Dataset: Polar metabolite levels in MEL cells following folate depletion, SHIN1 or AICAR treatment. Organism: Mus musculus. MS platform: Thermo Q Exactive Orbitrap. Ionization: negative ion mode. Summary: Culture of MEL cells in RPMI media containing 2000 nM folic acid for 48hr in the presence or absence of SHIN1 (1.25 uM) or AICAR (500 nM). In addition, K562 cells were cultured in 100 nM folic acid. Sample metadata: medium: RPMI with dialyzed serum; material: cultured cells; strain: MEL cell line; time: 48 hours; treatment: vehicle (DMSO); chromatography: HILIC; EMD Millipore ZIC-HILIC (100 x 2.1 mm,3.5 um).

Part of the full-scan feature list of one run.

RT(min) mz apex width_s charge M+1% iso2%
12.33 372.970 2.1e6 28 1 14 6
12.33 360.057 9.8e5 21 1 16 -
12.44 354.061 3.4e6 12 1 11 3
12.44 319.030 1.8e6 30 1 12 3
12.48 481.977 3.6e6 14 1 10 3
12.48 251.469 2.4e6 16 2 21 -
12.48 337.041 1.1e6 12 1 12 -
12.60 390.067 1.0e7 19 1 17 3
12.64 351.037 1.4e6 9 - - -
12.83 344.026 5.7e6 16 1 13 3
12.91 304.060 1.6e6 14 1 13 5
12.95 94.980 4.5e6 11 - - -
12.99 116.983 5.5e6 21 1 3 1
12.99 334.041 2.0e6 23 - - -
13.10 320.026 2.0e6 11 1 10 2
13.15 94.980 4.2e6 7 - - -
13.15 521.982 2.6e6 13 1 11 3
13.15 543.951 1.8e6 13 1 24 14
13.35 347.025 2.1e6 16 1 13 3
13.45 186.004 1.4e6 9 1 6 -
13.62 127.003 2.1e6 12 1 5 1
13.82 186.004 1.5e6 6 1 5 -
13.84 94.980 4.3e6 9 - - -
13.87 172.958 2.0e6 122 - - -
13.89 173.104 8.9e6 18 1 6 -
13.89 131.082 1.3e6 18 1 5 -
13.94 94.980 4.4e6 16 - - -
13.94 183.112 1.9e6 18 - - -
14.34 94.980 3.5e6 7 - - -
14.36 186.004 2.2e6 6 1 6 -
14.36 114.019 1.1e6 6 - - -
14.56 94.980 3.8e6 24 - - -
14.66 299.004 2.5e6 19 1 12 2
14.73 194.906 1.9e6 24 - - -
15.03 94.980 3.5e6 9 - - -
15.13 94.980 3.7e6 15 - - -
15.58 94.980 3.6e6 31 - - -
15.73 172.958 1.3e6 120 - - -
16.03 94.980 3.5e6 13 - - -
16.16 94.980 3.5e6 30 - - -
